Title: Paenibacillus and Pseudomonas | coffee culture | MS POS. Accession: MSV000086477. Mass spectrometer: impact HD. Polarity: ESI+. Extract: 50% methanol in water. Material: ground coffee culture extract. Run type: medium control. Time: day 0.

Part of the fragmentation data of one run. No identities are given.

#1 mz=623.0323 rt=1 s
#Product m/z	norm. int.
289.9241	4.6
331.9384	6.1
351.9453	4.4
393.9597	15.4
413.9663	9.7
415.9631	9.4
455.9807	12.9
457.9786	3.9
475.9872	16.8
477.9829	26.9
540.0026	77.6
541.0041	7.7
558.0140	27.9
623.0328	100.0

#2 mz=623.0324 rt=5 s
#Product m/z	norm. int.
331.9386	8.9
351.9454	7.2
393.9592	14.7
413.9664	11.5
415.9631	11.7
455.9804	12.0
457.9755	5.6
475.9858	17.5
477.9837	29.0
540.0025	89.7
541.0060	8.8
558.0144	26.6
623.0318	100.0

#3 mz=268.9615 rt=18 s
#Product m/z	norm. int.
94.0171	4.8
104.0624	5.2
110.0239	7.9
112.0430	6.8
116.0022	6.6
120.0385	17.1
130.0580	6.0
138.0167	60.6
138.0537	18.5
139.0199	5.0
141.0269	11.8
145.0011	7.5
152.0358	5.3
160.0015	6.1
165.0684	31.0
181.0634	4.7
183.0816	29.6
184.0134	5.0
194.0863	4.9
210.0925	7.1
211.0804	100.0
212.0838	14.4

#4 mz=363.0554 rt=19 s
#Product m/z	norm. int.
116.0048	4.0
131.9801	4.6
138.0172	100.0
139.0226	3.0
160.0101	5.5
161.9922	2.5
166.9167	6.5
166.9883	2.5
168.0055	2.8
169.0648	5.6
175.0126	3.1
175.9794	7.4
177.9760	2.4
187.0184	5.1
199.0862	2.4
204.0736	12.6
208.0227	2.4
217.0326	2.4
228.1211	8.3
231.0273	3.4
245.0255	4.1
289.0603	3.0

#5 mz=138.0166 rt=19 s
#Product m/z	norm. int.
64.9835	6.0
77.9816	5.1
78.9932	9.4
80.9949	5.0
92.0030	55.6
93.0089	15.5
94.0185	68.9
95.9979	9.1
107.0285	37.8
108.0304	3.0
108.0418	3.4
110.0163	32.4
120.0404	9.5
122.0189	6.4
123.0272	12.2
125.0043	5.4
126.0145	3.5
136.0031	3.9
136.0349	7.4
138.0171	100.0

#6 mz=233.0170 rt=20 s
#Product m/z	norm. int.
70.0128	3.6
83.0112	4.0
94.0184	28.4
95.9962	8.1
100.0662	8.0
100.9631	6.9
104.0631	8.6
108.0378	23.9
109.0364	5.3
110.0256	48.1
111.0230	6.0
112.0688	4.8
118.9779	8.4
122.0557	4.5
124.0346	100.0
125.0394	6.1
126.0164	6.5
138.0166	21.8
162.0691	6.4
173.0318	3.7
188.0785	5.3
191.0461	5.4

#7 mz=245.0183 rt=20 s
#Product m/z	norm. int.
94.0204	4.6
100.9635	24.6
108.0390	8.5
110.9638	6.6
112.0072	6.7
118.9776	21.5
119.9781	4.4
120.9777	4.8
122.0555	17.2
124.0343	100.0
134.0567	3.9
136.0359	8.5
136.9912	16.5
138.0163	13.2
142.9803	16.1
144.9981	9.2
160.9949	20.5
179.0058	4.7
187.0159	7.5
200.0790	4.4
226.0889	4.1
243.1135	8.0

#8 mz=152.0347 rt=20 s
#Product m/z	norm. int.
64.9844	2.0
79.9997	4.8
92.0015	36.6
93.0091	10.3
94.0169	3.6
106.0209	8.7
107.0288	23.0
108.0002	6.9
108.0353	4.7
109.0096	10.5
110.0153	11.5
120.0393	40.8
121.0459	13.4
122.0194	15.1
122.0542	2.4
123.0268	3.6
125.0062	27.4
134.0223	6.7
134.0567	6.3
136.0357	2.8
138.0156	7.1
152.0346	100.0

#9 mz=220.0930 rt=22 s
#Product m/z	norm. int.
94.0181	2.3
118.9933	8.6
120.0389	2.2
121.0095	2.6
132.0324	2.9
135.0275	2.8
136.0235	36.5
137.0066	2.2
137.0248	2.4
146.0604	2.2
148.0255	83.9
149.0295	6.7
159.0332	3.1
160.0276	56.5
161.0307	4.1
176.0620	14.8
185.0524	3.2
186.0470	4.2
187.0543	4.0
202.0803	18.7
203.0822	2.2
220.0933	100.0

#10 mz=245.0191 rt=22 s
#Product m/z	norm. int.
100.9632	65.9
101.9636	12.7
102.9610	10.6
110.9610	9.4
112.0076	18.1
118.9773	100.0
119.9798	12.7
120.9750	16.3
122.0557	22.9
124.0354	35.2
126.9822	9.6
136.0376	12.0
136.9912	58.3
137.9934	9.6
138.9894	13.6
141.9980	16.1
142.9825	33.2
144.9975	20.9
159.0153	8.9
160.9960	36.1
175.0131	8.1
179.0082	17.4

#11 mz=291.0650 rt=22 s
#Product m/z	norm. int.
100.9633	15.4
107.0270	11.4
118.9771	36.0
126.9838	20.7
132.9946	11.6
136.9914	17.0
142.9823	28.5
144.9975	44.0
157.0023	20.1
159.0115	15.1
160.9955	26.0
169.0009	54.7
173.0334	19.4
175.0132	22.6
187.0150	100.0
188.0172	18.8
191.0505	14.4
205.0266	43.1
229.0303	18.7
232.0574	16.9
270.0694	15.1
289.1156	17.7

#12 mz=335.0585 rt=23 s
#Product m/z	norm. int.
118.9763	27.4
132.0635	26.6
142.9816	87.5
143.9845	25.0
144.9796	27.1
144.9985	29.8
154.9827	27.7
159.0167	46.1
160.9951	100.0
169.0015	24.6
172.9967	35.8
173.0330	49.1
175.0114	32.1
185.0357	37.0
187.0173	26.4
203.0163	25.4
203.0493	34.3
255.0583	40.2
273.0705	45.6
275.0437	24.2
275.0759	30.7
277.0552	35.1

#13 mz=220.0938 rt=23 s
#Product m/z	norm. int.
107.0293	5.5
110.0173	4.5
118.9939	11.5
120.0392	4.4
121.0094	3.2
132.0380	3.3
134.0206	2.8
135.0281	4.3
136.0242	34.8
148.0262	100.0
149.0288	8.1
159.0320	2.7
160.0280	56.0
161.0323	4.8
162.0455	3.5
176.0641	10.8
185.0527	4.5
186.0484	2.7
187.0554	3.2
202.0807	14.3
218.0928	3.6
220.0939	89.6

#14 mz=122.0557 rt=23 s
#Product m/z	norm. int.
79.9994	2.4
92.0027	30.8
93.0056	2.3
106.0214	15.4
107.0292	100.0
108.0326	8.3
122.0559	17.8

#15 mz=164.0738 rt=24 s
#Product m/z	norm. int.
92.0029	7.4
94.0181	7.2
100.9635	6.4
101.9646	2.5
106.0209	6.6
107.0296	45.1
108.0353	3.5
110.9607	2.6
118.9784	10.2
120.0400	100.0
120.9753	3.2
121.0473	26.2
122.0193	6.7
123.0271	11.2
125.0071	14.0
132.0413	2.4
134.0219	3.7
136.0381	2.6
136.9925	5.8
148.0404	3.6
151.0283	12.0
164.0743	19.3

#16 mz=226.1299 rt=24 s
#Product m/z	norm. int.
70.0129	13.2
84.0318	14.9
95.9983	8.3
100.9633	25.4
110.9610	10.2
118.9779	41.0
125.0306	92.0
134.0211	12.0
136.0376	9.3
136.9912	25.2
141.9980	11.3
152.0353	8.7
153.0046	9.5
154.0394	64.5
162.0267	11.9
178.0424	21.9
181.1025	18.5
186.0319	10.1
187.0179	8.5
209.1016	100.0
224.0675	13.9
224.1039	20.9

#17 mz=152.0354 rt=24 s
#Product m/z	norm. int.
79.9997	15.4
92.0020	3.4
94.0185	2.1
106.0209	3.2
107.0293	6.2
108.0015	5.9
109.0089	100.0
110.0143	7.8
120.0395	2.9
122.0199	6.8
123.0267	2.2
125.0070	2.1
134.0218	4.6
136.0376	2.8
150.0012	2.1
150.0564	12.2
152.0355	20.7

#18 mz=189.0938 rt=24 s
#Product m/z	norm. int.
86.0479	100.0
91.0076	20.1
94.0173	21.9
95.0154	17.9
100.9636	26.7
118.0203	15.6
118.9788	27.5
120.0391	15.6
128.0670	16.9
132.0424	52.2
134.0219	34.1
138.9879	19.5
144.0439	69.4
145.0003	23.8
145.0469	24.3
146.0581	18.9
148.0412	17.1
156.9983	16.8
160.0784	77.4
162.0240	18.1
174.0606	18.1
187.0572	25.8

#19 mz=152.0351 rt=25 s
#Product m/z	norm. int.
79.9995	14.1
92.0030	5.7
93.0096	4.7
94.0185	5.5
106.0211	4.4
107.0291	5.4
108.0007	10.6
109.0088	100.0
109.0330	2.3
110.0144	8.9
117.0148	3.4
120.0396	4.6
122.0195	13.2
123.0267	5.4
123.9991	2.3
125.0068	3.0
133.0137	2.6
134.0231	6.7
136.0374	4.8
150.0020	5.8
150.0555	31.7
152.0358	26.5

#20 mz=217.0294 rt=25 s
#Product m/z	norm. int.
86.0484	17.5
98.9303	29.3
100.9629	39.8
107.0300	12.5
110.0169	87.5
116.9443	21.2
118.9778	65.8
132.0414	13.8
134.9595	12.9
136.0237	29.4
136.9916	31.4
138.9891	19.8
144.9971	12.8
146.0241	12.8
148.0255	100.0
160.0283	85.6
163.0118	13.8
171.0220	14.0
172.0790	18.3
175.0127	12.7
190.0937	13.5
202.0808	30.0

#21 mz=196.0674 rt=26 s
#Product m/z	norm. int.
95.9984	10.3
106.0218	8.6
107.0290	38.3
108.0007	48.9
108.0347	10.5
109.0085	100.0
110.0174	26.4
118.9774	13.3
120.0397	17.5
122.0194	26.8
123.0025	12.3
123.0263	18.9
134.0225	19.6
136.0381	19.6
138.0280	81.3
148.0396	11.8
150.0562	18.7
152.0364	11.0
178.0548	16.0
194.0527	10.7
194.0895	41.4
196.0684	48.1

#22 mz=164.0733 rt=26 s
#Product m/z	norm. int.
79.9993	10.3
92.0023	17.7
94.0189	22.7
100.9635	7.5
106.0205	16.6
107.0294	100.0
108.0007	42.4
108.0344	9.8
109.0085	17.3
111.9959	7.2
118.9775	12.5
120.0396	78.7
121.0470	19.3
122.0190	18.7
123.0272	55.4
125.0085	8.2
132.0307	8.5
133.0125	11.9
136.0396	7.3
148.0393	8.6
151.0270	8.1
164.0739	33.0

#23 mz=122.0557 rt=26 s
#Product m/z	norm. int.
64.9840	2.9
79.9997	9.3
81.0067	4.4
92.0025	27.4
93.0059	3.2
94.0166	4.2
95.9976	6.2
106.0211	20.1
107.0292	100.0
108.0325	8.0
109.0083	16.1
122.0556	24.4

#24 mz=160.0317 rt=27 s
#Product m/z	norm. int.
98.9836	16.1
100.9640	40.0
103.9771	10.9
108.0001	16.1
108.9880	39.2
110.9863	35.6
112.9651	20.9
112.9844	12.3
114.9813	10.9
117.9771	100.0
117.9949	27.2
118.9772	65.3
128.9634	12.4
129.0003	65.9
130.9802	29.8
135.0124	13.8
136.9910	20.2
138.9999	11.1
143.0188	26.0
146.9780	39.5
147.0135	72.3
148.9937	33.7

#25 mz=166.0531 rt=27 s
#Product m/z	norm. int.
79.0042	4.7
91.0071	6.6
93.0227	5.2
94.0185	3.2
103.0097	66.3
104.0127	4.7
105.0010	3.4
107.0288	5.9
108.0011	10.5
109.0085	4.2
118.0244	2.4
119.0315	2.3
120.0398	100.0
121.0434	7.6
122.0195	5.8
123.0270	5.1
164.0377	2.2
164.0732	2.1
166.0532	6.7

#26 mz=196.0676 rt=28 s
#Product m/z	norm. int.
96.0346	19.7
98.0508	51.5
107.0290	57.2
108.0009	52.4
108.0356	14.6
109.0086	65.0
110.0192	26.0
120.0392	23.3
122.0197	22.1
123.0013	17.6
123.0272	15.0
124.0716	16.7
134.0211	23.0
136.0375	37.5
137.0436	14.0
138.0276	100.0
148.0397	20.6
150.0560	22.1
152.0356	13.8
178.0554	12.5
194.0885	69.9
196.0675	47.9

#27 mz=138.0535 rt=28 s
#Product m/z	norm. int.
79.9987	8.6
82.0162	5.2
91.9780	5.8
92.0025	19.0
93.0103	19.1
94.0182	26.4
95.9980	39.8
97.0028	5.2
108.0003	11.0
108.0370	8.1
109.0086	8.1
110.0171	71.8
111.9967	9.7
118.9938	32.0
119.9967	6.4
120.0393	10.5
121.0468	5.2
122.0193	12.0
123.0273	44.4
134.0216	7.9
136.0370	100.0
138.0525	36.8

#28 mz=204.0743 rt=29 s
#Product m/z	norm. int.
92.0027	2.6
106.0210	2.5
107.0291	33.2
108.0009	4.7
108.0343	2.5
125.0077	5.5
131.0336	2.5
132.0415	5.1
134.0216	5.5
144.0443	19.0
145.0474	3.1
146.0601	3.5
158.0625	23.3
159.0691	6.6
160.0344	2.3
174.0603	2.9
176.0750	2.2
178.0544	4.6
186.0615	12.0
187.0689	7.9
202.0587	4.8
204.0744	100.0

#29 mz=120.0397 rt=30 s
#Product m/z	norm. int.
76.9891	7.0
77.9911	4.3
91.0079	27.6
92.0027	27.1
95.0014	7.7
102.0016	6.1
103.0098	30.7
104.0132	6.3
105.0011	7.0
106.0219	13.7
107.0296	100.0
108.0328	5.3

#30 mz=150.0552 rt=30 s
#Product m/z	norm. int.
79.9987	6.1
80.9839	5.0
81.0072	1.8
92.0021	3.1
94.0187	2.4
104.0054	2.1
106.0211	2.6
107.0190	3.0
108.0009	22.9
109.0089	26.0
110.0157	2.9
117.0157	3.1
120.0035	14.1
120.0392	2.3
122.0194	11.1
123.0241	1.9
126.0149	9.5
133.0135	4.0
134.0220	6.0
135.0284	2.0
148.0390	3.3
150.0559	100.0
